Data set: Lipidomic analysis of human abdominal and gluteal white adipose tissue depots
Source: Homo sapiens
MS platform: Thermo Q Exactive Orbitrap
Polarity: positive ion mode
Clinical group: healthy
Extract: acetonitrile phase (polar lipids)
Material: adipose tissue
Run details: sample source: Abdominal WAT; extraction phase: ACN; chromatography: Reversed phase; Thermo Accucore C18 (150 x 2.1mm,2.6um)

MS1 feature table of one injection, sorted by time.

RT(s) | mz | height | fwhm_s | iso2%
860 | 740.640 | 1.5e5 | 24 | -
860 | 414.184 | 8.5e4 | 320 | -
860 | 457.274 | 8.3e4 | 76 | -
860 | 388.343 | 7.6e4 | 171 | -
860 | 483.343 | 7.1e4 | 71 | -
860 | 724.968 | 7.0e4 | 43 | -
863 | 946.726 | 2.9e5 | 13 | -
863 | 945.627 | 2.6e5 | 19 | -
863 | 867.610 | 1.5e5 | 19 | -
863 | 680.583 | 1.5e5 | 22 | -
863 | 774.602 | 1.5e5 | 22 | -
863 | 894.630 | 1.5e5 | 19 | -
863 | 1013.613 | 1.4e5 | 16 | -
863 | 681.421 | 1.1e5 | 16 | -
863 | 813.765 | 9.0e4 | 11 | -
863 | 848.770 | 8.0e4 | 74 | -
863 | 502.411 | 8.0e4 | 890 | -
863 | 704.582 | 7.3e4 | 33 | -
863 | 657.587 | 7.0e4 | 46 | -
863 | 537.357 | 6.8e4 | 38 | -
865 | 787.731 | 1.8e5 | 19 | -
865 | 791.639 | 1.3e5 | 24 | -
865 | 787.768 | 1.0e5 | 14 | -
865 | 687.204 | 7.8e4 | 46 | -
865 | 521.659 | 7.7e4 | 49 | -
865 | 971.644 | 7.4e4 | 11 | -
868 | 620.599 | 4.1e5 | 11 | -
868 | 642.582 | 4.0e5 | 11 | -
868 | 773.547 | 8.0e4 | 41 | -
868 | 527.405 | 7.4e4 | 114 | -
868 | 372.067 | 7.1e4 | 130 | -
874 | 359.206 | 6.8e4 | 62 | -
874 | 315.254 | 6.1e4 | 27 | -
874 | 285.299 | 6.1e4 | 16 | -
876 | 784.668 | 4.0e5 | 14 | -
876 | 806.650 | 3.2e5 | 14 | -
876 | 787.542 | 1.6e5 | 11 | -
876 | 765.558 | 1.5e5 | 11 | -
876 | 1117.247 | 8.5e4 | 11 | -
882 | 1131.299 | 1.9e5 | 16 | 67
882 | 1130.298 | 1.4e5 | 14 | -
882 | 878.703 | 1.1e5 | 19 | -
882 | 269.175 | 4.6e4 | 22 | -
884 | 306.243 | 5.9e4 | 41 | -
884 | 307.191 | 5.6e4 | 24 | -
884 | 615.489 | 5.4e4 | 27 | -
887 | 356.390 | 4.8e4 | 11 | -
892 | 1136.807 | 2.4e5 | 14 | -
892 | 1158.788 | 1.1e5 | 11 | -
892 | 439.316 | 9.9e4 | 207 | -
892 | 725.470 | 6.1e4 | 16 | -
892 | 371.328 | 6.0e4 | 27 | -
892 | 637.972 | 5.9e4 | 41 | -
892 | 562.819 | 5.2e4 | 16 | -
895 | 299.063 | 7.6e4 | 11 | -
895 | 613.562 | 5.7e4 | 22 | -
898 | 326.233 | 5.1e4 | 16 | -
901 | 758.608 | 1.7e5 | 24 | -
903 | 638.658 | 4.4e5 | 14 | -
903 | 854.702 | 7.0e4 | 16 | -
903 | 833.713 | 6.9e4 | 11 | -
906 | 631.555 | 1.2e5 | 11 | -
906 | 640.589 | 9.9e4 | 11 | -
909 | 891.657 | 1.4e5 | 24 | -
909 | 385.874 | 6.1e4 | 38 | -
914 | 665.552 | 2.3e5 | 11 | -
914 | 272.945 | 1.3e5 | 426 | -
914 | 253.180 | 1.0e5 | 68 | -
914 | 312.254 | 7.4e4 | 638 | -
914 | 341.233 | 7.0e4 | 234 | -
917 | 619.528 | 2.3e5 | 13 | -
917 | 957.271 | 2.2e5 | 11 | 65
917 | 355.070 | 2.1e5 | 16 | -
917 | 891.234 | 1.6e5 | 11 | -
917 | 614.573 | 1.1e5 | 13 | -
917 | 359.029 | 1.1e5 | 11 | -
917 | 257.137 | 8.5e4 | 806 | -
917 | 315.254 | 7.1e4 | 59 | -
917 | 474.942 | 6.5e4 | 100 | -
917 | 314.278 | 6.3e4 | 95 | -
917 | 492.885 | 5.9e4 | 16 | -
917 | 274.275 | 5.8e4 | 32 | -
920 | 300.896 | 2.4e5 | 426 | -
920 | 920.274 | 2.0e5 | 13 | -
920 | 906.381 | 1.5e5 | 11 | -
920 | 974.751 | 1.5e5 | 11 | -
920 | 300.218 | 7.0e4 | 24 | -
920 | 360.151 | 6.5e4 | 95 | -
920 | 724.967 | 6.2e4 | 24 | -
920 | 400.182 | 5.6e4 | 49 | -
920 | 409.273 | 5.4e4 | 46 | -
922 | 648.630 | 1.8e5 | 19 | -
922 | 328.012 | 8.0e4 | 155 | -
922 | 356.910 | 7.7e4 | 138 | -
922 | 475.311 | 6.4e4 | 49 | -
922 | 298.246 | 6.2e4 | 62 | -
922 | 457.274 | 5.3e4 | 19 | -
925 | 708.615 | 1.6e5 | 19 | -
925 | 713.570 | 1.3e5 | 16 | -
928 | 553.461 | 6.6e4 | 73 | -
928 | 557.446 | 6.2e4 | 70 | -
930 | 371.328 | 5.2e4 | 19 | -
933 | 682.600 | 2.8e5 | 32 | -
933 | 537.573 | 1.9e5 | 14 | -
933 | 687.556 | 1.5e5 | 16 | -
933 | 592.543 | 6.1e4 | 13 | -
936 | 372.167 | 5.8e4 | 70 | -
936 | 532.883 | 5.5e4 | 38 | -
938 | 509.506 | 1.1e5 | 11 | -
941 | 1144.351 | 5.3e5 | 11 | 107
941 | 773.626 | 8.8e4 | 33 | -
941 | 615.959 | 6.2e4 | 41 | -
941 | 319.226 | 5.1e4 | 13 | -
944 | 787.540 | 3.4e5 | 11 | -
944 | 782.586 | 3.4e5 | 11 | 26
944 | 656.584 | 2.5e5 | 81 | -
944 | 661.540 | 1.4e5 | 22 | -
944 | 692.657 | 9.8e4 | 11 | -
947 | 648.631 | 3.4e5 | 14 | -
947 | 670.614 | 3.2e5 | 14 | -
947 | 644.597 | 1.9e5 | 14 | -
947 | 905.671 | 1.7e5 | 27 | -
947 | 815.623 | 6.1e4 | 11 | -
947 | 877.808 | 4.7e4 | 22 | -
949 | 622.615 | 2.0e5 | 14 | -
949 | 973.659 | 7.6e4 | 16 | -
949 | 453.399 | 5.4e4 | 33 | -
949 | 280.236 | 5.3e4 | 30 | -
949 | 281.212 | 5.1e4 | 22 | -
952 | 812.702 | 1.8e5 | 11 | -
952 | 834.682 | 1.5e5 | 11 | -
952 | 363.294 | 6.2e4 | 35 | -
952 | 696.615 | 5.1e4 | 14 | -
952 | 538.541 | 4.8e4 | 16 | -
955 | 553.461 | 6.4e4 | 16 | -
958 | 371.328 | 5.2e4 | 13 | -
960 | 750.796 | 6.2e4 | 22 | -
960 | 294.241 | 4.8e4 | 13 | -
963 | 293.174 | 5.1e4 | 16 | -
968 | 829.718 | 3.1e5 | 46 | -
968 | 290.867 | 1.0e5 | 463 | -
968 | 527.405 | 7.0e4 | 49 | -
968 | 615.487 | 6.2e4 | 51 | -
971 | 371.163 | 2.9e5 | 978 | -
971 | 425.135 | 1.8e5 | 810 | -
971 | 411.120 | 9.0e4 | 796 | -
971 | 488.359 | 8.8e4 | 1241 | -
971 | 464.896 | 7.7e4 | 790 | -
971 | 561.111 | 7.4e4 | 591 | -
971 | 613.561 | 7.2e4 | 311 | -
971 | 432.333 | 7.1e4 | 171 | -
971 | 285.299 | 6.6e4 | 117 | -
971 | 505.391 | 6.6e4 | 27 | -
971 | 703.574 | 6.2e4 | 21 | -
971 | 409.272 | 6.1e4 | 22 | -
971 | 483.343 | 5.8e4 | 54 | -
974 | 982.362 | 3.2e5 | 11 | -
974 | 983.172 | 2.3e5 | 8 | -
974 | 965.253 | 2.1e5 | 11 | 78
974 | 995.293 | 2.0e5 | 11 | 45
974 | 1032.290 | 2.0e5 | 11 | -
974 | 994.293 | 1.8e5 | 14 | -
974 | 299.062 | 1.7e5 | 14 | -
974 | 1031.289 | 1.5e5 | 14 | -
974 | 355.070 | 1.5e5 | 14 | -
974 | 494.831 | 7.7e4 | 179 | -
974 | 374.064 | 6.9e4 | 68 | -
974 | 359.206 | 6.4e4 | 71 | -
974 | 773.548 | 6.1e4 | 38 | -
974 | 446.349 | 5.8e4 | 79 | -
974 | 269.175 | 5.8e4 | 32 | -
974 | 295.213 | 5.7e4 | 52 | -
976 | 698.594 | 7.5e4 | 1078 | -
976 | 330.009 | 6.5e4 | 60 | -
976 | 287.222 | 6.4e4 | 46 | -
976 | 356.389 | 6.3e4 | 79 | -
976 | 298.246 | 6.3e4 | 120 | -
976 | 252.051 | 6.2e4 | 35 | -
976 | 283.227 | 6.0e4 | 46 | -
976 | 415.107 | 5.9e4 | 90 | -
976 | 754.620 | 5.4e4 | 27 | -
976 | 274.275 | 5.3e4 | 68 | -
979 | 385.874 | 7.1e4 | 95 | -
979 | 284.962 | 6.1e4 | 52 | -
979 | 372.067 | 6.0e4 | 84 | -
982 | 684.615 | 1.6e5 | 46 | -
982 | 317.116 | 9.2e4 | 874 | -
982 | 261.093 | 6.3e4 | 95 | -
982 | 507.860 | 5.7e4 | 32 | -
982 | 690.574 | 5.7e4 | 16 | -
985 | 736.647 | 1.7e5 | 27 | -
985 | 306.243 | 6.0e4 | 33 | -
985 | 372.167 | 5.9e4 | 38 | -
985 | 286.959 | 5.7e4 | 19 | -
987 | 742.606 | 6.5e4 | 16 | -
987 | 333.335 | 5.2e4 | 24 | -
990 | 689.571 | 1.0e5 | 33 | -
990 | 483.648 | 1.0e5 | 144 | -
993 | 737.650 | 8.7e4 | 19 | -
993 | 299.222 | 6.0e4 | 38 | -
993 | 326.233 | 5.3e4 | 33 | -
995 | 710.631 | 2.3e5 | 35 | -
995 | 715.587 | 1.6e5 | 19 | -
995 | 741.603 | 1.4e5 | 25 | -
995 | 582.864 | 4.7e4 | 16 | -
998 | 647.561 | 1.6e5 | 14 | -
1001 | 703.580 | 4.8e4 | 19 | -
1004 | 762.663 | 8.0e4 | 25 | -
1004 | 767.618 | 7.9e4 | 33 | -
1006 | 371.328 | 5.7e4 | 30 | -
1006 | 307.191 | 5.2e4 | 19 | -
1017 | 565.604 | 2.1e5 | 14 | -
1020 | 890.782 | 1.1e5 | 370 | -
1020 | 906.777 | 6.8e4 | 85 | -
1023 | 650.646 | 1.7e5 | 11 | -
1023 | 672.627 | 1.6e5 | 14 | -
1023 | 429.261 | 7.9e4 | 247 | -
1023 | 670.564 | 7.4e4 | 190 | -
1023 | 255.196 | 7.3e4 | 106 | -
1023 | 522.386 | 6.2e4 | 79 | -
1026 | 357.148 | 3.6e5 | 965 | -
1026 | 1056.390 | 3.6e5 | 14 | -
1026 | 1056.179 | 3.4e5 | 11 | -
1026 | 1069.314 | 2.3e5 | 11 | -
1026 | 1039.271 | 2.1e5 | 14 | 92
1026 | 1068.312 | 2.1e5 | 11 | -
1026 | 355.070 | 1.9e5 | 14 | -
1026 | 1106.308 | 1.7e5 | 11 | -
1026 | 732.617 | 1.6e5 | 11 | -
1026 | 439.151 | 1.6e5 | 821 | -
1026 | 1055.450 | 1.6e5 | 11 | -
1026 | 1105.309 | 1.5e5 | 11 | -
1026 | 299.062 | 1.4e5 | 11 | -
1026 | 385.179 | 1.2e5 | 951 | -
1026 | 390.322 | 8.4e4 | 396 | -
1026 | 532.441 | 8.3e4 | 123 | -
1026 | 724.646 | 7.6e4 | 33 | -
1026 | 516.392 | 7.3e4 | 1052 | -
1026 | 532.883 | 7.1e4 | 98 | -
1026 | 257.100 | 6.8e4 | 179 | -
1026 | 271.190 | 6.5e4 | 232 | -
1026 | 300.218 | 6.2e4 | 120 | -
1026 | 773.548 | 6.1e4 | 44 | -
1026 | 362.291 | 5.9e4 | 117 | -
1026 | 453.167 | 5.8e4 | 41 | -
1028 | 623.305 | 7.4e4 | 131 | -
1028 | 408.920 | 7.3e4 | 317 | -
1028 | 459.303 | 6.2e4 | 87 | -
1028 | 295.213 | 6.0e4 | 90 | -
1028 | 396.908 | 5.9e4 | 147 | -
1031 | 493.123 | 1.2e5 | 866 | -
1031 | 365.278 | 6.6e4 | 71 | -
1031 | 557.446 | 6.0e4 | 60 | -
1031 | 373.296 | 6.0e4 | 55 | -
1031 | 683.603 | 5.6e4 | 63 | -
1034 | 507.139 | 9.4e4 | 825 | -
1034 | 359.206 | 5.1e4 | 30 | -
1036 | 839.754 | 6.9e4 | 117 | -
1045 | 895.741 | 7.3e4 | 36 | -
1045 | 852.800 | 4.8e4 | 19 | -
1047 | 738.662 | 3.0e5 | 27 | -
1047 | 743.618 | 2.2e5 | 30 | -
1047 | 665.462 | 6.4e4 | 16 | -
1047 | 392.266 | 5.4e4 | 25 | -
1050 | 790.694 | 2.8e5 | 33 | 20
1053 | 795.650 | 2.3e5 | 19 | -
1056 | 764.678 | 3.9e5 | 22 | 16
1056 | 769.634 | 3.2e5 | 27 | -
1056 | 712.647 | 2.6e5 | 25 | -
1056 | 717.602 | 1.7e5 | 25 | -
1056 | 307.191 | 6.1e4 | 71 | -
1056 | 740.673 | 5.6e4 | 19 | -
1056 | 583.379 | 5.3e4 | 16 | -
1058 | 821.665 | 2.8e5 | 22 | -
1058 | 817.712 | 2.2e5 | 25 | -
1058 | 553.461 | 6.6e4 | 36 | -
1061 | 576.537 | 5.0e4 | 22 | -
1061 | 789.622 | 5.0e4 | 30 | -
1061 | 363.294 | 4.6e4 | 30 | -
1067 | 631.810 | 6.2e4 | 90 | -
1069 | 880.761 | 1.1e5 | 206 | -
1069 | 878.746 | 1.1e5 | 41 | -
1069 | 261.093 | 6.4e4 | 65 | -
1069 | 453.167 | 5.5e4 | 76 | -
1069 | 415.107 | 5.5e4 | 135 | -
1072 | 1129.447 | 4.7e5 | 14 | 62
1072 | 1129.188 | 3.3e5 | 14 | -
1072 | 1142.329 | 2.5e5 | 8 | 95
1072 | 1114.290 | 2.3e5 | 11 | -
1072 | 1113.292 | 2.0e5 | 14 | -
1072 | 355.070 | 1.4e5 | 14 | -
1072 | 378.901 | 1.0e5 | 834 | -
1072 | 726.662 | 9.1e4 | 38 | -
1072 | 370.296 | 7.6e4 | 487 | -
1072 | 862.752 | 7.3e4 | 214 | -
1072 | 575.126 | 7.0e4 | 44 | -
1072 | 356.389 | 6.5e4 | 57 | -
1072 | 333.335 | 6.4e4 | 19 | -
1072 | 356.289 | 6.3e4 | 49 | -
1072 | 414.184 | 6.1e4 | 116 | -
1072 | 356.910 | 5.4e4 | 30 | -
1075 | 842.726 | 2.1e5 | 19 | -
1075 | 343.132 | 1.8e5 | 908 | -
1075 | 847.679 | 1.3e5 | 25 | -
1075 | 868.742 | 1.2e5 | 41 | -
1075 | 873.696 | 9.7e4 | 46 | -
1075 | 358.151 | 7.9e4 | 760 | -
1075 | 825.775 | 6.4e4 | 38 | -
1075 | 457.275 | 6.2e4 | 54 | -
1075 | 588.553 | 5.5e4 | 38 | -
1077 | 293.174 | 6.0e4 | 117 | -
1080 | 894.755 | 1.6e5 | 27 | -
1080 | 757.633 | 1.1e5 | 38 | -
1080 | 298.246 | 6.0e4 | 81 | -
1080 | 267.159 | 5.7e4 | 68 | -
1083 | 899.712 | 1.2e5 | 33 | -
1083 | 461.328 | 7.4e4 | 260 | -
1088 | 439.316 | 5.8e4 | 70 | -
1088 | 300.218 | 5.4e4 | 73 | -
1088 | 699.798 | 4.8e4 | 25 | -
1091 | 731.618 | 6.9e4 | 11 | -
1094 | 752.677 | 1.1e5 | 41 | -
1094 | 874.700 | 6.0e4 | 19 | -
1096 | 251.164 | 5.0e4 | 35 | -
1096 | 396.908 | 4.9e4 | 25 | -
1099 | 778.694 | 1.3e5 | 33 | -
1099 | 783.649 | 1.2e5 | 41 | -
1099 | 359.206 | 4.9e4 | 16 | -
1102 | 870.744 | 6.2e4 | 11 | -
1102 | 804.710 | 6.2e4 | 25 | -
1102 | 687.203 | 5.7e4 | 30 | -
1105 | 927.729 | 8.6e4 | 30 | -
1105 | 372.067 | 5.3e4 | 30 | -
1105 | 479.108 | 4.8e4 | 16 | -
1107 | 923.775 | 8.3e4 | 33 | -
1107 | 372.167 | 5.5e4 | 24 | -
1107 | 264.929 | 4.2e4 | 30 | -
1110 | 672.527 | 5.4e4 | 32 | -
1113 | 901.715 | 7.8e4 | 11 | -
1113 | 896.758 | 7.2e4 | 33 | -
1113 | 365.278 | 5.5e4 | 51 | -
1113 | 360.151 | 4.9e4 | 19 | -
1113 | 659.483 | 4.7e4 | 27 | -
1115 | 771.649 | 6.1e5 | 24 | 17
1115 | 839.654 | 2.2e5 | 16 | -
1115 | 925.728 | 7.4e4 | 27 | -
1115 | 847.758 | 7.1e4 | 13 | -
1115 | 453.399 | 5.8e4 | 102 | -
1115 | 948.789 | 5.6e4 | 22 | -
1115 | 457.276 | 5.2e4 | 62 | -
1115 | 478.180 | 4.9e4 | 38 | -
1118 | 920.771 | 8.2e4 | 27 | -
1124 | 849.696 | 6.4e5 | 32 | 18
1124 | 813.640 | 1.6e5 | 19 | -
1124 | 865.670 | 1.4e5 | 32 | -
1124 | 821.742 | 7.1e4 | 27 | -
1126 | 740.678 | 4.0e5 | 16 | -
1126 | 745.633 | 3.4e5 | 16 | -
1126 | 280.236 | 5.2e4 | 32 | -
1129 | 952.777 | 3.3e5 | 8 | -
1129 | 955.275 | 2.0e5 | 8 | -
1132 | 372.137 | 6.3e4 | 179 | -
1132 | 877.806 | 6.0e4 | 89 | -
1132 | 714.470 | 5.7e4 | 19 | -
1132 | 762.821 | 5.7e4 | 24 | -
1132 | 575.849 | 5.4e4 | 86 | -
1134 | 917.701 | 1.7e5 | 21 | -
1134 | 514.877 | 8.9e4 | 733 | -
1134 | 866.674 | 7.9e4 | 24 | -
1134 | 285.299 | 6.4e4 | 100 | -
1134 | 894.808 | 4.7e4 | 16 | -
1137 | 582.864 | 6.0e4 | 48 | -
1137 | 267.159 | 5.8e4 | 37 | -
1137 | 659.485 | 5.6e4 | 21 | -
1137 | 255.196 | 5.2e4 | 48 | -
1137 | 683.603 | 5.1e4 | 29 | -
1140 | 759.649 | 1.6e5 | 38 | -
1140 | 894.757 | 1.0e5 | 24 | -
1140 | 899.713 | 9.7e4 | 21 | -
1142 | 754.693 | 1.5e5 | 40 | -
1142 | 362.291 | 5.3e4 | 24 | -
1142 | 408.231 | 5.2e4 | 13 | -
1142 | 283.227 | 4.8e4 | 21 | -
1145 | 891.686 | 1.3e5 | 35 | -
1145 | 541.452 | 6.0e4 | 102 | -
1145 | 417.302 | 5.8e4 | 65 | -
1145 | 834.242 | 4.7e4 | 35 | -
1147 | 780.709 | 2.9e5 | 40 | -
1147 | 920.773 | 1.6e5 | 13 | -
1147 | 925.728 | 1.6e5 | 11 | -
1147 | 950.805 | 7.8e4 | 32 | -
1147 | 426.843 | 5.9e4 | 38 | -
1147 | 478.179 | 5.7e4 | 16 | -
1147 | 295.213 | 5.6e4 | 64 | -
1147 | 670.564 | 5.1e4 | 16 | -
1150 | 1142.371 | 3.5e5 | 11 | -
1150 | 293.174 | 5.6e4 | 35 | -
1150 | 396.908 | 5.2e4 | 30 | -
1153 | 832.741 | 1.5e5 | 38 | -
1153 | 588.553 | 5.5e4 | 24 | -
